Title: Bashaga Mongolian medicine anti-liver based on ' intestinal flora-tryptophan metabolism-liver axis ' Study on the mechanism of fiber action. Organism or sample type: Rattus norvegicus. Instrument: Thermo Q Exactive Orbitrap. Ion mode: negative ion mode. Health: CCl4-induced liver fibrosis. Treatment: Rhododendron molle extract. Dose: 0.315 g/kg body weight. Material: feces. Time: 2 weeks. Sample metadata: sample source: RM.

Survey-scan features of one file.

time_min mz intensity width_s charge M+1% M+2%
2.85 475.1643 8.9e4 10 - - -
2.85 477.1801 8.8e4 30 - - -
2.85 315.1200 5.4e4 19 - - -
2.85 270.0618 4.9e4 10 - - -
2.89 214.0174 5.6e5 10 - - -
2.89 303.1196 4.9e5 12 - - -
2.89 186.0764 4.8e5 13 - - -
2.89 220.0280 3.7e5 17 - - -
2.89 226.0352 3.3e5 8 - - -
2.89 262.0391 3.0e5 12 - - -
2.89 264.0549 2.4e5 10 - - -
2.89 273.1092 1.7e5 17 - - -
2.89 191.0917 1.6e5 12 - - -
2.89 417.0970 1.4e5 10 - - -
2.89 234.0439 1.3e5 15 - - -
2.89 255.0985 1.2e5 21 - - -
2.89 279.1351 8.5e4 13 - - -
2.89 125.0344 8.2e4 15 - - -
2.89 335.0444 7.1e4 15 - - -
2.89 274.0393 7.1e4 25 - - -
2.89 323.1709 7.1e4 8 - - -
2.89 216.0127 7.0e4 67 - - -
2.89 276.1088 7.0e4 15 - - -
2.89 130.0862 6.9e4 21 - - -
2.89 245.0665 6.5e4 15 - - -
2.89 254.0782 6.5e4 17 - - -
2.89 421.0810 5.9e4 13 - - -
2.89 334.0599 5.5e4 12 - - -
2.89 293.1242 4.7e4 8 - - -
2.92 184.0607 5.9e5 10 - - -
2.92 233.0121 2.7e5 13 - - -
2.92 287.0885 2.2e5 10 - - -
2.92 235.1184 1.7e5 15 - - -
2.92 225.0070 1.5e5 8 - - -
2.92 215.1396 1.4e5 8 - - -
2.92 298.0602 1.3e5 10 - - -
2.92 247.0820 1.1e5 19 - - -
2.92 221.0485 1.0e5 30 - - -
2.92 211.0718 1.0e5 19 - - -
2.92 249.0977 9.6e4 12 - - -
2.92 221.1026 9.2e4 10 - - -
2.92 217.0713 8.1e4 27 - - -
2.92 228.0509 7.8e4 19 - - -
2.92 144.0292 7.1e4 8 - - -
2.92 286.0025 6.6e4 8 - - -
2.92 330.1668 6.5e4 19 - - -
2.92 415.0816 6.3e4 17 - - -
2.92 213.1239 6.2e4 10 - - -
2.96 270.0477 4.2e5 8 - - -
2.96 246.0983 4.0e5 10 - - -
2.96 188.0921 2.3e5 13 - - -
2.96 171.0654 1.7e5 15 - - -
2.96 242.0667 1.2e5 21 - - -
2.96 301.9971 1.2e5 8 - - -
2.96 358.1984 1.1e5 13 - - -
2.96 244.1188 1.0e5 23 - - -
2.96 219.0869 1.0e5 13 - - -
2.96 401.1020 9.0e4 10 - - -
2.96 309.1093 8.6e4 10 - - -
2.96 253.0750 7.8e4 23 - - -
2.96 329.1354 7.1e4 17 - - -
2.96 277.0858 6.9e4 8 - - -
2.96 159.0652 6.9e4 19 - - -
2.96 357.0776 6.5e4 8 - - -
2.96 316.0130 6.3e4 10 - - -
2.96 253.0829 6.1e4 23 - - -
2.96 309.0651 5.0e4 15 - - -
2.96 327.1196 3.9e4 10 - - -
2.99 164.0707 5.5e5 8 - - -
2.99 215.0015 5.1e5 8 - - -
2.99 295.0857 3.2e5 13 - - -
2.99 258.0982 2.7e5 11 - - -
2.99 284.0598 2.6e5 8 - - -
2.99 230.9597 2.5e5 8 - - -
2.99 173.0446 2.5e5 17 - - -
2.99 230.1030 2.4e5 13 - - -
2.99 310.0019 2.2e5 8 - - -
2.99 161.0809 2.1e5 17 - - -
2.99 271.0936 1.7e5 11 - - -
2.99 193.0169 1.6e5 21 - - -
2.99 223.0643 1.6e5 13 - - -
2.99 255.9918 1.4e5 13 - - -
2.99 218.0125 1.3e5 8 - - -
2.99 231.0329 1.2e5 21 - - -
2.99 243.0508 1.2e5 17 - - -
2.99 321.1553 1.1e5 19 - - -
2.99 226.0717 1.1e5 19 - - -
2.99 299.1249 9.4e4 17 - - -
2.99 334.1410 9.0e4 15 - - -
2.99 305.0337 8.7e4 21 - - -
2.99 429.0969 8.0e4 13 - - -
2.99 225.0877 7.8e4 25 - - -
2.99 175.0603 7.5e4 21 - - -
2.99 179.0375 7.4e4 17 - - -
2.99 289.0499 7.3e4 11 - - -
2.99 231.0205 7.0e4 15 - - -
2.99 113.0231 6.8e4 25 - - -
2.99 173.9253 5.6e4 26 - - -
2.99 290.1245 5.5e4 25 - - -
2.99 317.0810 5.2e4 13 - - -
2.99 118.9315 4.1e4 15 - - -
3.03 275.1137 5.3e5 15 1 14 -
3.03 281.0989 5.1e5 6 - - -
3.03 305.1606 4.8e5 15 1 15 -
3.03 232.0281 4.1e5 13 - - -
3.03 187.1080 2.7e5 11 - - -
3.03 201.1238 2.4e5 11 - - -
3.03 231.1347 2.2e5 11 - - -
3.03 251.0595 2.1e5 19 - - -
3.03 277.1292 2.0e5 13 - - -
3.03 269.1143 1.9e5 11 - - -
3.03 312.1200 1.8e5 8 - - -
3.03 222.0402 1.8e5 8 - - -
3.03 258.1458 1.8e5 13 - - -
3.03 146.0812 1.7e5 6 - - -
3.03 279.0544 1.6e5 23 - - -
3.03 323.0806 1.6e5 23 - - -
3.03 307.1761 1.5e5 13 - - -
3.03 244.1299 1.4e5 11 - - -
3.03 229.0826 1.3e5 11 - - -
3.03 255.0544 1.3e5 13 - - -
3.03 299.0804 1.2e5 11 - - -
3.03 205.1076 1.2e5 13 - - -
3.03 159.0295 1.1e5 27 - - -
3.03 286.0923 1.1e5 15 - - -
3.03 263.0775 1.0e5 17 - - -
3.03 158.0813 9.7e4 13 - - -
3.03 168.0657 9.6e4 25 - - -
3.03 213.0875 9.5e4 23 - - -
3.03 308.0804 9.4e4 17 - - -
3.03 212.0558 8.8e4 25 - - -
3.03 216.0331 8.1e4 19 - - -
3.03 283.0935 8.0e4 29 - - -
3.03 297.1090 8.0e4 15 - - -
3.03 273.1456 7.3e4 13 - - -
3.03 213.9570 7.0e4 19 - - -
3.03 367.1064 6.5e4 21 - - -
3.03 341.1356 5.7e4 8 - - -
3.03 309.1457 5.4e4 21 - - -
3.03 113.9250 5.3e4 36 - - -
3.03 182.0815 4.8e4 8 - - -
3.03 380.1824 3.4e4 13 - - -
3.06 219.1233 5.5e5 13 1 12 -
3.06 253.1192 4.8e5 11 - - -
3.06 273.1344 3.6e5 11 - - -
3.06 245.0123 3.0e5 8 - - -
3.06 273.0981 2.5e5 13 - - -
3.06 200.0922 2.3e5 13 - - -
3.06 227.1397 1.8e5 11 - - -
3.06 230.0125 1.6e5 11 - - -
3.06 321.0650 1.5e5 15 - - -
3.06 368.0989 1.4e5 6 - - -
3.06 249.0437 1.3e5 19 - - -
3.06 235.0278 1.1e5 23 - - -
3.06 191.0376 1.1e5 11 - - -
3.06 289.0388 1.1e5 13 - - -
3.06 202.1078 1.0e5 13 - - -
3.06 263.1498 1.0e5 11 - - -
3.06 231.0386 8.6e4 13 - - -
3.06 333.0760 8.3e4 23 - - -
3.06 331.0125 8.0e4 11 - - -
3.06 232.0905 7.4e4 15 - - -
3.06 314.1246 7.2e4 8 - - -
3.06 369.1305 6.9e4 15 - - -
3.06 169.0497 6.2e4 32 - - -
3.06 272.1617 5.7e4 13 - - -
3.06 375.0764 4.8e4 13 - - -
3.06 349.1868 4.5e4 15 - - -
3.06 218.0489 4.0e4 11 - - -
3.10 204.0295 3.9e5 9 - - -
3.10 269.1507 3.0e5 9 - - -
3.10 176.0345 2.1e5 11 - - -
3.10 214.1080 1.8e5 11 - - -
3.10 187.0968 1.8e5 19 - - -
3.10 317.0335 1.7e5 15 - - -
3.10 319.1396 1.4e5 15 - - -
3.10 229.0714 1.3e5 28 - - -
3.10 260.1139 1.3e5 11 - - -
3.10 249.0073 1.3e5 9 - - -
3.10 216.1236 1.3e5 6 - - -
3.10 269.0779 1.2e5 23 - - -
3.10 193.0976 1.1e5 9 - - -
3.10 229.0172 1.1e5 9 - - -
3.10 293.1508 1.1e5 19 - - -
3.10 363.0754 1.1e5 11 - - -
3.10 333.0651 1.0e5 17 - - -
3.10 215.0491 9.7e4 15 - - -
3.10 228.0874 9.7e4 30 - - -
3.10 302.1719 9.4e4 11 - - -
3.10 317.1244 8.9e4 23 - - -
3.10 240.0511 8.6e4 11 - - -
3.10 784.1483 7.4e4 9 - - -
3.10 251.1035 6.5e4 17 - - -
3.10 146.9224 6.3e4 36 - - -
3.10 338.0888 6.1e4 11 - - -
3.10 122.0599 6.1e4 15 - - -
3.10 268.0828 5.4e4 21 - - -
3.10 306.0993 5.3e4 19 - - -
3.10 303.0551 5.2e4 23 - - -
3.10 287.0596 5.2e4 15 - - -
